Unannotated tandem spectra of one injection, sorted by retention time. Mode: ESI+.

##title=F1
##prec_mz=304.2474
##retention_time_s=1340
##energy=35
- 286.137|1000
- 287.055|806
- 258.189|157
- 199.090|156
- 262.932|146
- 201.822|87
- 132.090|87
- 257.290|80
- 273.972|51
- 214.057|47
//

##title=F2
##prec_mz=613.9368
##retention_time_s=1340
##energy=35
- 484.174|1000
- 355.055|797
- 485.142|252
- 595.293|163
- 356.056|147
- 596.192|91
- 466.151|33
- 409.283|26
//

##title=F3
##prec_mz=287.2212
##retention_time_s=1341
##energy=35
- 269.185|1000
- 224.991|558
- 174.970|295
- 203.021|278
- 241.054|238
- 226.989|190
- 125.025|161
- 243.080|158
- 271.109|136
- 245.093|132
//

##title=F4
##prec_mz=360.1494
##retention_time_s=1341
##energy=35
- 341.314|1000
- 342.202|451
- 342.976|410
- 324.736|404
- 198.186|129
- 313.963|95
- 163.074|78
- 265.036|75
- 315.333|74
- 287.065|46
//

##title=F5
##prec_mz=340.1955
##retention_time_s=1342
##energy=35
- 132.018|1000
- 235.776|416
- 322.218|322
- 323.205|242
- 316.896|162
- 294.122|158
- 296.071|117
- 209.038|110
- 212.754|94
- 324.996|83
//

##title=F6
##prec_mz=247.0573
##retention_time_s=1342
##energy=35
- 229.052|1000
- 201.004|221
- 228.227|208
- 232.036|190
- 230.142|156
- 204.955|136
- 219.128|115
- 231.284|113
- 158.964|109
- 120.945|104
//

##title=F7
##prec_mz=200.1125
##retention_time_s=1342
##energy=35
- 182.954|1000
- 181.998|931
- 158.819|692
- 164.040|259
- 154.060|229
- 84.009|157
- 139.978|129
- 172.041|121
- 130.157|112
- 136.012|112
//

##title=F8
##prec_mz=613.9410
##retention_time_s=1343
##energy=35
- 484.207|1000
- 355.052|610
- 595.166|180
- 485.138|153
- 356.148|111
- 596.198|43
- 466.206|36
//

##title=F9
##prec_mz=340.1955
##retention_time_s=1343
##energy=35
- 132.058|1000
- 236.066|409
- 322.241|268
- 323.187|162
- 317.130|148
- 213.218|145
- 282.796|96
- 294.142|93
- 162.990|86
- 296.300|78
//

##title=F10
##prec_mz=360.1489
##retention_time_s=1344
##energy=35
- 342.811|1000
- 325.151|438
- 350.817|171
- 271.221|95
- 255.785|88
- 178.035|73
- 195.925|72
- 314.117|70
- 289.025|67
- 332.766|64
//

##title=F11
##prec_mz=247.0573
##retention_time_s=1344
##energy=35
- 229.000|1000
- 205.018|173
- 231.985|156
- 158.944|110
- 201.059|94
- 219.162|89
- 230.047|79
- 119.001|78
- 120.917|59
- 152.961|51
//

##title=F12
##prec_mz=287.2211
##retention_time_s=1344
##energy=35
- 269.223|1000
- 224.865|611
- 268.298|500
- 203.046|291
- 174.923|275
- 241.027|255
- 222.908|209
- 272.022|202
- 259.153|188
- 215.215|177
//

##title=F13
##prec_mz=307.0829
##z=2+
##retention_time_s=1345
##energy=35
- 129.930|1000
- 355.085|983
- 298.667|959
- 484.088|602
- 275.642|479
- 269.671|362
- 242.720|322
- 538.127|139
- 356.160|120
- 409.126|106
//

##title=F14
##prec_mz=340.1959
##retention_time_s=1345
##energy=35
- 132.059|1000
- 322.297|380
- 312.292|186
- 323.031|120
- 294.000|97
- 316.781|77
- 163.007|74
- 208.913|67
- 296.196|62
- 295.124|52
//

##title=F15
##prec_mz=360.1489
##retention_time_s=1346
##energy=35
- 324.912|1000
- 341.305|921
- 342.887|341
- 342.130|336
- 314.023|229
- 198.103|193
- 197.196|182
- 297.259|147
- 306.896|126
- 148.046|119
//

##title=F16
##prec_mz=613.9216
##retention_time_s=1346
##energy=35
- 484.151|1000
- 355.041|656
- 485.117|176
- 595.190|139
- 356.167|122
- 596.247|53
- 466.247|30
- 409.189|30
- 538.131|27
//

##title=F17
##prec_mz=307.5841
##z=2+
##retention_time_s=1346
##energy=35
- 355.119|1000
- 129.902|906
- 298.663|886
- 484.125|607
- 275.712|514
- 269.709|388
- 242.700|309
- 538.165|139
- 485.114|117
- 409.157|115
//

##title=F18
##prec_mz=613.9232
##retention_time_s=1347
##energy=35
- 484.110|1000
- 355.133|702
- 595.181|210
- 485.140|168
- 356.174|89
- 596.203|69
- 409.195|46
- 466.160|28
- 538.288|27
//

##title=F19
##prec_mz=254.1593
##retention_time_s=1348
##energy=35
- 236.826|1000
- 218.819|936
- 236.013|446
- 210.162|111
- 150.953|65
- 208.196|45
- 206.128|40
- 226.239|29
- 150.059|27
- 213.155|24
//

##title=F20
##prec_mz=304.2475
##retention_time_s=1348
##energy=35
- 286.015|1000
- 286.878|737
- 262.843|322
- 258.034|147
- 294.745|126
- 274.039|75
- 280.923|59
- 244.298|47
- 222.922|46
- 240.131|41
//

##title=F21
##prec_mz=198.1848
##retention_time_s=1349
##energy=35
- 97.025|1000
- 82.987|898
- 179.994|854
- 107.076|667
- 120.993|602
- 93.032|588
- 80.990|537
- 68.977|504
- 100.054|396
- 114.008|379
//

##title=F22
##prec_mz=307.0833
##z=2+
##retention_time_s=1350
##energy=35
- 355.090|1000
- 298.609|933
- 129.906|806
- 484.148|652
- 275.537|445
- 269.571|337
- 242.574|288
- 538.168|151
- 409.131|132
- 260.815|81
//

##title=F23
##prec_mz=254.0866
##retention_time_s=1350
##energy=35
- 236.845|1000
- 219.031|667
- 236.051|421
- 210.204|155
- 218.269|132
- 151.010|77
- 226.122|57
- 206.119|54
- 208.001|39
- 149.993|28
//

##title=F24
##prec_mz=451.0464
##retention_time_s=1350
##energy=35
- 391.118|1000
- 433.326|663
- 353.076|356
- 407.259|325
- 404.996|299
- 182.162|280
- 346.386|221
- 414.296|199
- 318.132|161
- 335.324|153
//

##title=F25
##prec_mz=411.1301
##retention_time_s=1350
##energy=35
- 393.278|1000
- 352.345|228
- 323.233|196
- 147.124|175
- 348.921|174
- 249.148|142
- 307.025|133
- 284.264|133
- 383.436|123
- 185.047|121
//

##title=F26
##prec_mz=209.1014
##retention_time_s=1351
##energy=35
- 191.074|1000
- 162.979|365
- 180.992|358
- 193.034|283
- 167.999|215
- 194.137|139
- 148.994|112
- 164.113|105
- 192.027|101
- 121.074|90
//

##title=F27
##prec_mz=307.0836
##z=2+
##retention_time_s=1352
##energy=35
- 355.098|1000
- 130.021|866
- 298.592|828
- 484.099|697
- 275.570|412
- 242.705|333
- 269.667|330
- 538.240|144
- 409.196|130
- 381.068|62
//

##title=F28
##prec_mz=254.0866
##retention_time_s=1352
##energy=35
- 236.896|1000
- 218.847|804
- 235.998|500
- 208.133|129
- 210.181|105
- 151.023|64
- 150.097|43
- 206.105|43
- 226.279|30
- 188.130|23
//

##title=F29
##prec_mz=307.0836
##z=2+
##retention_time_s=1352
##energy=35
- 355.111|1000
- 298.552|948
- 129.971|867
- 484.175|690
- 275.566|480
- 269.611|274
- 242.567|240
- 538.212|150
- 409.192|110
- 260.919|78
//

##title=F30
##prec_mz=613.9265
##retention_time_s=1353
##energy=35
- 484.082|1000
- 355.139|674
- 595.233|255
- 485.200|178
- 356.166|93
- 538.155|50
- 596.216|48
- 466.221|34
- 409.105|29
//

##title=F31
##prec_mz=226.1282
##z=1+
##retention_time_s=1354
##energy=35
- 162.810|1000
- 180.064|169
- 119.993|54
- 144.988|50
- 184.837|46
- 190.960|32
- 180.980|30
- 197.915|25
//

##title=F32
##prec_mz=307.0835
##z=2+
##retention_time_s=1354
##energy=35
- 130.011|1000
- 298.520|999
- 355.105|985
- 484.115|716
- 275.613|446
- 269.605|393
- 242.548|263
- 538.215|185
- 409.131|164
- 381.114|70
//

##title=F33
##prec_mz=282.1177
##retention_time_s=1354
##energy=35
- 236.065|1000
- 266.045|938
- 199.946|913
- 264.137|491
- 265.148|429
- 174.001|415
- 150.177|307
- 254.260|268
- 165.109|260
- 198.176|222
//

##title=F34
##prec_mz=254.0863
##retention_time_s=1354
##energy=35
- 236.941|1000
- 219.039|778
- 236.123|490
- 210.064|122
- 151.125|56
- 176.036|40
- 150.060|34
- 206.212|29
- 212.882|27
//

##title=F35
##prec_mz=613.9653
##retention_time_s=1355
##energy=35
- 484.151|1000
- 355.204|749
- 485.190|406
- 595.217|207
- 356.196|173
- 596.292|153
- 409.115|88
- 466.108|63
- 467.062|59
//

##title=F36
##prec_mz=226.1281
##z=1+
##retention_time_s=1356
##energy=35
- 208.817|1000
- 208.215|191
- 162.896|99
//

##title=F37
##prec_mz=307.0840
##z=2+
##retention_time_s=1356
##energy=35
- 355.091|1000
- 129.961|853
- 298.558|833
- 484.195|675
- 275.603|438
- 269.553|330
- 242.585|316
- 409.257|158
- 538.257|136
- 381.005|86
//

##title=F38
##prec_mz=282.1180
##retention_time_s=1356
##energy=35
- 265.876|1000
- 263.998|851
- 235.970|469
- 199.977|372
- 219.077|262
- 149.998|188
- 246.231|151
- 238.025|141
- 237.014|133
- 169.909|131
//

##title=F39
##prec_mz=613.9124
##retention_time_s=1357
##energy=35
- 484.132|1000
- 355.090|756
- 595.101|220
- 485.227|194
- 356.155|73
- 596.189|51
- 538.168|45
- 466.258|41
- 409.149|30
//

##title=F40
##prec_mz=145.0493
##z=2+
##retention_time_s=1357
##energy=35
- 126.912|1000
- 98.981|262
- 85.023|21
//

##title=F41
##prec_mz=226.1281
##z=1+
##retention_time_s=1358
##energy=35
- 208.956|1000
- 162.948|97
- 180.027|25
//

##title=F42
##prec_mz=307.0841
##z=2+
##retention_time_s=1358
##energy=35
- 355.124|1000
- 129.925|963
- 298.576|852
- 484.161|680
- 275.593|535
- 269.631|365
- 242.538|293
- 538.206|211
- 409.181|133
- 260.883|90
//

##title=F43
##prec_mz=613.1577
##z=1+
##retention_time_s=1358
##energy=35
- 484.222|1000
- 355.061|640
- 595.164|246
- 466.227|47
- 538.164|42
- 409.111|35
//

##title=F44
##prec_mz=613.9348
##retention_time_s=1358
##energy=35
- 484.085|1000
- 355.111|802
- 485.169|244
- 595.186|207
- 356.164|121
- 538.260|52
- 466.277|41
- 596.171|38
- 409.139|31
//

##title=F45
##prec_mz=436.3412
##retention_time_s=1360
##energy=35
- 391.137|1000
- 418.050|73
- 389.682|53
- 331.222|46
- 419.405|36
- 307.214|35
- 376.199|34
- 375.199|23
- 354.232|22
- 290.209|20
//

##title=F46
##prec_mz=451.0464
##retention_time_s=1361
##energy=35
- 433.049|1000
- 405.039|377
- 391.104|373
- 392.780|278
- 182.196|229
- 406.925|201
- 361.140|123
- 317.033|122
- 374.864|113
- 342.326|109
//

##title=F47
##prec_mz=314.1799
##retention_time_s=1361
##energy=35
- 296.113|1000
- 296.876|799
- 278.902|565
- 286.293|503
- 268.996|439
- 132.108|205
- 267.998|163
- 272.860|151
- 134.957|129
- 211.987|115
//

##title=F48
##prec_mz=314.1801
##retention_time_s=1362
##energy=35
- 296.257|1000
- 106.961|629
- 297.091|542
- 269.121|542
- 278.804|434
- 271.026|228
- 132.055|210
- 254.934|101
- 305.270|93
- 270.188|72
//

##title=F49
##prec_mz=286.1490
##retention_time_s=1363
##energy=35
- 268.289|1000
- 269.156|998
- 124.101|384
- 122.986|208
- 257.121|192
- 243.116|186
- 270.999|151
- 224.958|130
- 244.992|123
- 106.901|115
//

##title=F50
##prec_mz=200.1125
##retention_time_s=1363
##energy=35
- 158.888|1000
- 182.920|445
- 181.992|245
- 157.845|167
- 154.061|90
- 172.005|67
- 164.089|65
- 121.916|43
- 152.065|41
- 98.025|38
//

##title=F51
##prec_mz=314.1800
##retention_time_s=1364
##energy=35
- 296.253|1000
- 107.015|510
- 297.191|251
- 279.301|182
- 269.281|129
- 132.072|110
- 255.107|88
- 272.803|68
- 300.207|59
- 251.070|56
//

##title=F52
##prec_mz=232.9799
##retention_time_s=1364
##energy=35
- 191.830|1000
- 217.917|149
- 209.904|114
- 215.092|42
- 176.903|42
//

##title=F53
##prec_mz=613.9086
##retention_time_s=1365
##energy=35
- 484.160|1000
- 355.092|737
- 595.116|237
- 485.219|180
- 356.157|71
- 596.250|68
- 466.139|43
- 409.167|34
//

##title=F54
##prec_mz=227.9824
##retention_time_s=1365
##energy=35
- 186.891|1000
- 210.053|896
- 205.068|801
- 182.037|348
- 211.084|297
- 209.095|245
- 192.101|231
- 200.070|113
- 193.093|105
- 184.167|97
//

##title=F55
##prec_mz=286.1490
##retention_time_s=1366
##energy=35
- 269.094|1000
- 123.974|406
- 270.954|273
- 226.136|161
- 225.201|124
- 258.092|121
- 240.245|96
- 175.144|90
- 184.957|82
- 189.139|77
//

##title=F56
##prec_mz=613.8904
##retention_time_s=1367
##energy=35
- 484.079|1000
- 355.024|552
- 485.222|163
- 595.197|158
- 356.184|107
- 596.142|82
- 409.256|52
- 466.105|32
- 538.112|29
//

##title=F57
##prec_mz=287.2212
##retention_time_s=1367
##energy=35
- 269.241|1000
- 268.332|646
- 270.087|523
- 222.898|435
- 224.996|422
- 124.971|379
- 203.033|272
- 206.036|270
- 229.027|240
- 240.956|189
//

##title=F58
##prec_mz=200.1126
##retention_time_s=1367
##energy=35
- 183.094|1000
- 182.172|569
- 158.864|441
- 171.922|132
- 153.986|105
- 126.016|88
- 152.039|68
- 136.010|65
- 122.040|54
- 96.981|52
//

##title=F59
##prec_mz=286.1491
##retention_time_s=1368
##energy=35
- 268.951|1000
- 268.270|599
- 270.894|385
- 124.034|223
- 244.060|195
- 224.996|146
- 155.061|130
- 106.954|129
- 175.017|125
- 239.148|111
//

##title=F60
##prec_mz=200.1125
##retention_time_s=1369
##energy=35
- 183.025|1000
- 181.983|530
- 158.972|387
- 154.011|244
- 140.113|82
- 164.013|80
- 82.968|77
- 122.052|58
- 95.925|49
- 70.000|47
//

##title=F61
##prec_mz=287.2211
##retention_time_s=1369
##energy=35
- 269.183|1000
- 174.880|318
- 225.114|305
- 270.030|302
- 241.083|292
- 245.261|191
- 201.055|150
- 243.203|142
- 244.157|130
- 271.151|105
//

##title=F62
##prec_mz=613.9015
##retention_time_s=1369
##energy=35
- 484.192|1000
- 355.136|662
- 485.203|168
- 595.217|144
- 356.209|104
- 596.218|42
- 538.252|38
- 466.287|31
- 409.148|21
//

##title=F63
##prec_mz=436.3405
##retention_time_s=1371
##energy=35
- 390.964|1000
- 418.215|79
- 148.924|51
- 400.357|50
- 307.125|46
- 331.247|31
- 289.068|27
- 297.305|23
- 337.778|21
- 376.175|20
//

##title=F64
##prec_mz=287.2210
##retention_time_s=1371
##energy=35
- 269.072|1000
- 225.079|623
- 268.318|566
- 271.229|529
- 269.979|509
- 174.831|458
- 222.930|407
- 203.072|389
- 241.055|354
- 242.244|282
//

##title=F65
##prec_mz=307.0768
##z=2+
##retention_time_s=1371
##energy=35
- 179.065|1000
- 129.968|276
- 299.189|253
- 162.028|242
- 233.086|178
- 356.116|148
- 355.151|133
- 485.165|128
- 276.012|117
- 270.023|101
//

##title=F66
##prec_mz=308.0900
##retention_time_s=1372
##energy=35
- 179.090|1000
- 162.027|242
- 129.977|221
- 299.109|182
- 276.207|157
- 232.993|154
- 290.105|87
- 270.159|81
- 299.715|67
- 242.872|51
//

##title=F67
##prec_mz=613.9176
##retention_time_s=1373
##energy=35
- 484.105|1000
- 355.118|645
- 595.235|142
- 485.138|126
- 356.060|94
- 596.178|73
- 538.115|48
- 466.131|41
- 409.019|30
//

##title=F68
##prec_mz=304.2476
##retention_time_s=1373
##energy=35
- 286.279|1000
- 287.084|189
- 199.153|127
- 262.887|125
- 171.998|93
- 258.051|76
- 275.928|54
- 200.057|36
- 215.172|34
- 142.082|28
//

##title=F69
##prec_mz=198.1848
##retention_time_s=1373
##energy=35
- 97.032|1000
- 83.041|894
- 179.998|870
- 106.929|521
- 94.968|479
- 121.016|466
- 81.030|448
- 93.030|421
- 69.012|391
- 162.925|368
//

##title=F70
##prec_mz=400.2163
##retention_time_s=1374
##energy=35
- 132.023|1000
- 382.067|92
- 269.301|71
- 364.771|52
- 326.757|43
- 355.835|42
- 342.305|42
- 136.084|31
- 372.716|30
- 238.184|25
//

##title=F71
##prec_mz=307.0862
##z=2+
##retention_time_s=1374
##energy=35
- 355.146|1000
- 129.994|876
- 484.139|686
- 298.523|670
- 269.619|381
- 275.604|365
- 242.506|265
- 538.139|151
- 409.232|142
- 289.054|95
//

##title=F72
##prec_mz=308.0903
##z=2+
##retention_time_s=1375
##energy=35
- 178.942|1000
- 161.928|264
- 299.152|208
- 130.000|175
- 233.107|164
- 290.096|97
- 356.104|91
- 485.161|82
- 355.109|71
- 357.116|71
//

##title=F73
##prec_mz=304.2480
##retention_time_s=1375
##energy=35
- 286.170|1000
- 287.033|625
- 171.942|266
- 260.085|60
- 259.083|56
- 199.050|55
- 257.965|46
- 239.949|43
- 146.982|37
- 181.990|30
//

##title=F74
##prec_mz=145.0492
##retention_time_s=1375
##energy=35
- 126.921|1000
- 98.985|259
//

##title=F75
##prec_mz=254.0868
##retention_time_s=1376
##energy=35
- 236.865|1000
- 218.909|734
- 236.080|401
- 210.031|83
- 206.016|41
- 208.259|39
- 162.068|34
//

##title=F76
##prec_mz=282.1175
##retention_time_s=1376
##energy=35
- 199.908|1000
- 235.823|682
- 264.087|479
- 266.128|317
- 173.921|302
- 252.141|184
- 265.222|161
- 192.928|145
- 221.222|95
- 246.205|94
//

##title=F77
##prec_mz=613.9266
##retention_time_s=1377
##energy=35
- 484.107|1000
- 355.063|720
- 485.200|249
- 595.272|211
- 356.152|69
- 596.171|63
- 466.017|53
//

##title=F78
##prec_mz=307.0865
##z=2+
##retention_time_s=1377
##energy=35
- 355.076|1000
- 129.940|978
- 298.604|945
- 484.172|731
- 275.487|485
- 269.673|420
- 242.656|300
- 538.180|196
- 409.180|165
- 289.084|64
//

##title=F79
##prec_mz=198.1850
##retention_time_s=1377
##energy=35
- 96.933|1000
- 82.907|920
- 179.975|874
- 121.048|614
- 94.944|559
- 81.041|451
- 92.999|424
- 107.031|404
- 68.966|396
- 111.037|352
//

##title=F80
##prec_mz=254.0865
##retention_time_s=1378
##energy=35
- 236.831|1000
- 218.794|786
- 236.005|392
- 210.165|91
- 234.913|37
- 206.103|26
- 207.866|22
- 200.219|20
//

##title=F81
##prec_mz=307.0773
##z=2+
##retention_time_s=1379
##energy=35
- 355.127|1000
- 129.953|806
- 298.548|685
- 484.168|615
- 269.558|333
- 275.553|332
- 242.713|284
- 538.208|193
- 409.172|154
- 260.775|91
//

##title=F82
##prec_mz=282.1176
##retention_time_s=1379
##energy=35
- 263.892|1000
- 266.101|932
- 200.027|710
- 236.013|448
- 150.150|293
- 239.920|203
- 265.169|196
- 169.982|189
- 201.072|172
- 173.977|170
//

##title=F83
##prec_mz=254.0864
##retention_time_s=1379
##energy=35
- 219.005|1000
- 210.157|91
- 209.029|54
- 208.211|40
- 235.017|33
- 151.082|30
- 226.123|29
- 193.903|28
- 206.081|26
- 217.201|26
//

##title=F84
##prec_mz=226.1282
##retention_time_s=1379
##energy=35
- 208.871|1000
- 208.155|394
- 162.969|137
- 184.952|48
- 210.034|27
- 180.079|26
- 198.108|21
- 191.087|21
- 119.956|21
//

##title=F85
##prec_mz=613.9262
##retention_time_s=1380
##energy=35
- 484.139|1000
- 355.140|740
- 595.316|265
- 485.236|210
- 356.115|105
- 596.232|60
- 466.151|49
- 296.802|23
//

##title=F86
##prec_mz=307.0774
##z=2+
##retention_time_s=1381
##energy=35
- 355.154|1000
- 130.035|996
- 298.557|803
- 484.173|710
- 275.541|484
- 269.581|344
- 242.651|342
- 538.194|188
- 409.163|156
- 289.104|143
//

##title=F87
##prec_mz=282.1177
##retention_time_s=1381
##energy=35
- 199.842|1000
- 173.933|635
- 264.062|613
- 266.080|453
- 235.925|429
- 254.158|409
- 265.152|216
- 169.946|159
- 267.137|139
- 184.134|134
//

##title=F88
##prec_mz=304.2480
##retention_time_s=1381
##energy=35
- 286.279|1000
- 287.138|314
- 262.937|217
- 171.842|137
- 244.864|104
- 142.016|88
- 258.081|83
- 273.139|78
- 280.791|66
- 199.062|50
//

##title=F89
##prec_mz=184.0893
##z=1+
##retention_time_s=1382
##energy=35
- 165.955|1000
- 148.014|384
- 142.943|197
- 138.035|118
- 166.923|117
- 156.037|86
- 130.019|83
- 123.958|59
- 142.115|59
- 85.976|49
//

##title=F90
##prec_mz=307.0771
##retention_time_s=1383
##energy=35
- 129.943|1000
- 164.043|101
- 289.132|96
- 260.951|51
- 299.184|44
- 179.000|35
- 288.162|27
- 231.095|27
- 175.905|24
- 245.051|22
//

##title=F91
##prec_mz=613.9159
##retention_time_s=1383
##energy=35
- 484.119|1000
- 355.158|755
- 595.273|192
- 485.171|148
- 356.113|114
- 596.251|59
- 466.239|30
- 409.080|29
- 231.262|26
//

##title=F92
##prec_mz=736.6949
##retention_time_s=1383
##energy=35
- 673.323|1000
- 709.522|393
- 605.484|372
//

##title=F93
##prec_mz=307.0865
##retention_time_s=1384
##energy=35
- 129.913|1000
- 289.031|134
- 260.736|116
- 164.126|96
- 290.175|40
- 176.087|39
- 231.071|26
- 177.146|26
- 217.033|23
- 179.061|23
//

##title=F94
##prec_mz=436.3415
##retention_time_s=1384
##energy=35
- 390.923|1000
- 289.040|51
- 148.963|36
- 308.103|34
- 418.144|33
- 376.094|27
- 419.289|20
//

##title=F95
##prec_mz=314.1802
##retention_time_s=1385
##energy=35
- 296.191|1000
- 279.001|478
- 269.026|429
- 106.903|392
- 286.334|377
- 297.240|212
- 132.128|207
- 295.135|104
- 135.046|93
- 268.217|81
//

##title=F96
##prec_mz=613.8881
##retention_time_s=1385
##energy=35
- 484.100|1000
- 355.119|803
- 595.250|198
- 485.146|156
- 356.125|108
- 538.251|50
- 409.132|46
- 467.410|37
- 466.285|34
- 596.207|25
//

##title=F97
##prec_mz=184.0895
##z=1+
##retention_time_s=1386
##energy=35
- 166.045|1000
- 148.046|471
- 142.881|234
- 166.953|111
- 155.992|107
- 141.896|104
- 129.934|100
- 106.050|68
- 138.044|55
- 85.981|53
//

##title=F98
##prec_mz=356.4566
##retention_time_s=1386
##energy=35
- 338.363|1000
- 227.013|142
- 314.776|110
- 339.254|90
- 328.141|85
- 177.023|77
- 321.143|71
- 297.093|44
- 267.213|42
- 329.230|38
//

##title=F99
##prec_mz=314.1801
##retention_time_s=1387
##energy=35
- 296.278|1000
- 107.004|576
- 268.952|540
- 297.138|397
- 279.073|393
- 286.324|333
- 132.025|140
- 134.941|96
- 225.270|83
- 271.036|80
//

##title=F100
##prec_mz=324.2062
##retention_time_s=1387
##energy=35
- 268.101|1000
- 212.076|27
//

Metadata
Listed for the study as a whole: Petroselinum crispum, blank sample
Instrument: LTQ-FT (Thermo Fisher Scientific)
This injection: tissue: shoot; organism: Petroselinum crispum; treatment: greenhouse grown
Data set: LC-MS analysis of parsley
